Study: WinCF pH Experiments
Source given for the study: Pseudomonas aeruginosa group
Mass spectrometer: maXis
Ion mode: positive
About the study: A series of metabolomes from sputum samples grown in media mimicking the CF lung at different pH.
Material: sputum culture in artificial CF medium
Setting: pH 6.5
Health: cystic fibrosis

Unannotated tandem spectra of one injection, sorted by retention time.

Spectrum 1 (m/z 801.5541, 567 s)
125.002; 50
146.988; 23
155.821; 28
161.096; 26
184.074; 1000
185.078; 98
217.951; 23
218.856; 21
219.175; 884
220.178; 86
264.267; 109
330.172; 25
341.317; 23
351.099; 24
386.268; 23
481.372; 22
600.240; 24
602.592; 82
603.593; 29
620.593; 41
621.595; 48
779.759; 23

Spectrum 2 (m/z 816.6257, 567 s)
125.003; 56
164.014; 85
184.073; 1000
185.075; 96
208.002; 57
237.195; 57
263.201; 70
340.253; 81
365.262; 75
365.399; 68
367.222; 57
374.210; 59
403.357; 64
418.348; 60
421.330; 57
532.368; 65
539.588; 60
758.573; 129
760.586; 96
780.572; 57
812.615; 90
814.644; 124

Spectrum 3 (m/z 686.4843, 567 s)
136.081; 173
144.120; 152
177.117; 178
223.097; 149
251.092; 1000
260.906; 164
261.147; 152
269.100; 740
270.105; 154
279.166; 212
281.156; 157
290.140; 149
307.148; 149
307.210; 157
308.146; 157
309.150; 152
325.163; 417
326.164; 431
381.224; 157
549.483; 217
609.440; 147
683.288; 145

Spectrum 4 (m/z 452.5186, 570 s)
97.067; 83
97.101; 83
107.086; 102
147.125; 88
169.079; 91
189.006; 81
195.124; 102
207.215; 91
214.251; 94
237.165; 81
242.270; 89
242.292; 70
257.313; 86
263.124; 73
296.115; 81
309.193; 100
350.043; 91
407.263; 75
408.419; 102
433.318; 94
435.657; 107
452.523; 1000

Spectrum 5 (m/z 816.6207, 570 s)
133.090; 80
152.122; 68
184.074; 1000
184.111; 81
185.076; 65
205.094; 60
213.168; 79
219.197; 69
223.058; 58
264.273; 59
384.185; 58
401.344; 65
433.287; 67
441.292; 76
638.496; 67
658.592; 61
753.527; 65
758.570; 153
782.572; 60
784.341; 62
813.646; 89
814.606; 93

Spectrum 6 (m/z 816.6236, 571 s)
134.092; 57
137.020; 79
155.891; 110
168.108; 62
170.104; 56
176.911; 62
177.197; 59
184.074; 1000
184.111; 94
185.076; 61
274.095; 68
324.111; 60
374.268; 55
447.334; 60
454.484; 70
619.616; 61
698.482; 83
756.565; 56
758.565; 127
776.549; 57
780.554; 60
814.568; 84

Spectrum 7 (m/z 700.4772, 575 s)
117.089; 98
124.091; 97
133.086; 87
133.104; 94
184.076; 241
258.137; 76
274.166; 88
301.178; 80
302.139; 87
320.146; 154
321.153; 121
325.303; 80
351.260; 98
394.212; 85
495.341; 88
519.375; 125
588.363; 80
605.540; 79
640.505; 100
658.882; 79
691.293; 83
700.475; 1000

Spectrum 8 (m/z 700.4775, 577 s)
133.087; 79
184.076; 99
230.124; 42
247.161; 45
261.221; 42
302.137; 54
303.147; 45
320.149; 108
321.150; 212
325.265; 46
338.155; 43
339.292; 44
347.166; 44
376.211; 66
421.305; 52
477.377; 46
495.442; 46
528.340; 49
588.349; 86
640.455; 71
644.506; 42
700.477; 1000

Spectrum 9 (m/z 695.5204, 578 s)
168.867; 82
243.094; 70
246.153; 78
263.204; 80
274.143; 253
279.083; 75
282.083; 78
291.135; 75
292.164; 75
302.140; 231
314.313; 79
320.076; 75
320.151; 1000
320.923; 85
321.151; 192
338.161; 120
376.223; 124
377.214; 78
395.227; 120
432.360; 75
520.384; 76
537.582; 78

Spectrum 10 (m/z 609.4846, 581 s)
119.084; 124
124.087; 108
136.065; 144
174.124; 130
175.011; 128
175.095; 108
202.118; 113
204.138; 1000
205.141; 228
221.047; 119
221.121; 111
245.836; 115
250.142; 115
258.105; 108
266.143; 109
276.124; 775
277.128; 283
284.302; 108
294.133; 301
294.180; 139
326.230; 109
497.273; 117

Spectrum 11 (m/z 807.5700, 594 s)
184.074; 1000
190.910; 54
221.135; 62
279.087; 51
282.301; 47
380.167; 69
416.217; 51
433.374; 47
436.238; 52
466.532; 224
467.540; 52
481.504; 47
623.501; 56
625.515; 77
674.597; 66
675.590; 48
747.501; 69
748.510; 55
749.497; 104
750.519; 62
804.665; 69
807.569; 65

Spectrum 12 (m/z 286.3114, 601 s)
117.060; 85
132.042; 80
134.067; 100
146.060; 158
147.067; 216
151.121; 102
162.058; 80
171.090; 80
174.053; 113
174.984; 90
175.061; 1000
176.068; 132
177.072; 83
184.216; 89
186.058; 441
186.131; 87
187.060; 85
188.071; 215
198.085; 92
199.059; 89
200.120; 142
244.121; 89

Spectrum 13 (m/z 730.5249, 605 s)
120.159; 140
184.075; 1000
185.073; 120
205.037; 131
237.076; 296
239.091; 260
254.119; 125
258.127; 122
279.089; 340
294.135; 204
297.094; 171
307.149; 149
353.150; 156
409.216; 162
465.281; 118
480.509; 149
532.500; 184
533.509; 125
667.558; 122
674.589; 216
728.524; 198
730.521; 375

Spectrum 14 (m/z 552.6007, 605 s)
168.183; 188
180.104; 196
181.011; 161
219.088; 161
254.280; 172
255.207; 145
262.170; 194
268.304; 169
279.091; 148
282.314; 164
285.166; 169
296.328; 204
297.339; 210
309.231; 188
472.460; 159
492.548; 1000
493.554; 266
494.561; 204
513.395; 151
534.597; 210
550.633; 202
552.605; 454

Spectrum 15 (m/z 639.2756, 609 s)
147.118; 66
189.166; 94
192.976; 57
193.041; 78
199.143; 71
213.130; 62
213.161; 116
215.143; 164
223.051; 443
243.174; 151
264.266; 94
271.203; 162
272.209; 100
279.113; 1000
280.117; 132
335.175; 271
395.055; 93
451.126; 131
471.096; 85
509.184; 72
527.145; 97
639.281; 139

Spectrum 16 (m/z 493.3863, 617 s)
111.890; 73
137.141; 71
153.084; 75
162.993; 77
189.161; 77
223.141; 73
256.260; 89
268.299; 100
269.132; 156
272.301; 70
286.181; 92
319.287; 70
358.227; 74
378.046; 69
381.214; 83
381.263; 1000
381.305; 93
382.261; 308
403.720; 76
422.297; 77
464.497; 71
493.386; 396

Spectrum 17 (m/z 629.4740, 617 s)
99.101; 211
107.083; 147
121.105; 273
147.922; 161
252.101; 147
260.165; 147
266.280; 173
305.207; 158
317.206; 211
321.190; 176
327.261; 185
344.213; 150
480.553; 155
493.082; 182
507.384; 182
585.474; 152
586.206; 170
586.634; 147
610.619; 155
626.427; 147
626.670; 167
629.479; 1000

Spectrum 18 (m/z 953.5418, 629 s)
157.149; 126
406.190; 117
415.178; 208
435.491; 130
467.299; 125
482.533; 119
510.558; 218
517.753; 110
563.225; 1000
564.234; 530
619.291; 691
620.294; 204
674.929; 106
675.349; 707
676.351; 310
711.276; 152
729.296; 238
731.282; 112
731.421; 167
732.433; 307
732.584; 112
786.368; 203

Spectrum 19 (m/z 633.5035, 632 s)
111.123; 166
124.087; 122
134.087; 166
155.090; 150
165.925; 124
190.023; 129
191.175; 161
207.148; 126
313.270; 168
319.226; 323
320.229; 129
321.240; 287
329.345; 166
336.368; 133
338.276; 119
344.257; 122
345.195; 135
368.395; 140
434.317; 122
628.882; 147
631.491; 764
633.503; 1000

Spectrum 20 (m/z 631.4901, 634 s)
124.088; 225
141.079; 199
144.115; 202
180.149; 205
183.071; 220
225.057; 202
264.276; 199
289.215; 193
289.273; 199
313.277; 291
314.292; 211
316.173; 190
319.219; 427
321.231; 217
375.254; 332
402.894; 199
465.423; 205
482.533; 211
510.568; 294
576.492; 208
629.671; 202
631.489; 1000

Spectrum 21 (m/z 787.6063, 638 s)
99.052; 44
106.054; 46
184.033; 45
184.074; 1000
185.076; 99
335.409; 38
353.144; 38
385.238; 48
475.395; 46
494.569; 61
499.331; 54
510.557; 42
511.556; 51
649.513; 60
747.496; 65
769.676; 130
770.670; 76
771.684; 61
772.675; 47
785.559; 73
785.598; 45
787.605; 120

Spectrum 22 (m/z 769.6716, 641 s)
215.149; 173
229.001; 224
260.163; 242
265.074; 350
267.095; 164
283.081; 214
285.096; 325
307.080; 279
339.161; 161
341.304; 242
368.208; 210
482.318; 221
482.522; 187
483.528; 191
494.567; 489
495.566; 270
555.396; 171
627.539; 1000
628.532; 620
629.535; 251
767.788; 237
769.676; 922

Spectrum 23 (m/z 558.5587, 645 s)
110.053; 134
111.092; 124
139.094; 96
175.143; 120
181.121; 128
216.922; 118
217.107; 106
261.163; 144
271.233; 128
276.160; 108
291.193; 100
291.923; 122
293.198; 98
326.319; 104
370.781; 130
451.210; 96
476.969; 124
495.569; 96
497.316; 116
533.957; 104
556.570; 266
558.560; 1000

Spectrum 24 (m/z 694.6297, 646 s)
132.099; 226
157.074; 111
172.075; 95
239.238; 105
249.112; 95
297.341; 128
317.174; 99
340.319; 121
341.174; 121
413.345; 113
482.524; 237
483.527; 97
494.566; 204
495.568; 261
510.563; 185
531.534; 113
537.576; 111
691.509; 341
691.648; 140
692.508; 123
692.656; 134
694.628; 1000

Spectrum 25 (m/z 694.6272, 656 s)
161.083; 143
162.102; 122
163.075; 147
197.195; 122
201.102; 154
225.078; 127
247.124; 166
253.073; 300
254.290; 152
263.168; 127
272.196; 127
297.281; 129
309.129; 194
323.163; 150
351.252; 136
494.564; 309
525.381; 147
556.477; 147
558.552; 180
676.664; 129
691.509; 196
694.628; 1000

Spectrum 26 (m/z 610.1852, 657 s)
149.044; 297
151.064; 153
167.055; 222
209.188; 159
226.039; 167
239.096; 537
240.099; 176
281.051; 190
285.015; 243
285.072; 161
286.015; 176
299.062; 370
300.063; 174
303.027; 165
344.971; 161
355.071; 1000
355.115; 251
356.067; 234
357.069; 224
358.070; 262
415.031; 155
608.598; 224

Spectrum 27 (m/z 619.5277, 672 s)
137.134; 111
139.083; 137
213.241; 139
227.183; 129
231.206; 137
232.911; 118
256.247; 124
264.264; 368
274.227; 109
293.174; 113
335.282; 131
342.310; 111
363.294; 144
510.556; 152
540.001; 152
553.437; 129
604.472; 111
616.581; 120
617.319; 111
617.488; 185
617.570; 148
619.531; 1000

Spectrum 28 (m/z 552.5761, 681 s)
127.114; 206
145.982; 194
179.067; 197
217.083; 222
264.265; 266
266.169; 222
278.296; 212
280.226; 197
284.290; 197
286.306; 256
288.195; 1000
289.198; 450
307.154; 219
339.044; 197
492.550; 225
510.562; 397
511.561; 519
534.558; 253
536.572; 244
550.460; 200
550.586; 231
550.623; 565

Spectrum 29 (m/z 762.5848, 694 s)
184.073; 1000
185.080; 137
186.080; 73
186.178; 76
237.191; 89
252.204; 72
254.219; 84
341.305; 81
397.390; 76
483.521; 77
508.585; 76
510.546; 134
538.355; 70
547.497; 73
589.481; 77
623.483; 68
639.483; 75
646.034; 76
721.465; 82
760.579; 82
760.822; 73
762.580; 103

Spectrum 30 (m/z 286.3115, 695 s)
101.098; 75
141.070; 73
144.044; 59
146.060; 204
152.112; 62
160.040; 78
160.131; 62
161.045; 71
174.052; 185
175.064; 1000
176.067; 79
176.087; 65
186.055; 370
186.083; 107
187.117; 64
188.071; 192
200.064; 108
201.100; 66
202.091; 121
205.094; 68
242.781; 61
245.190; 77
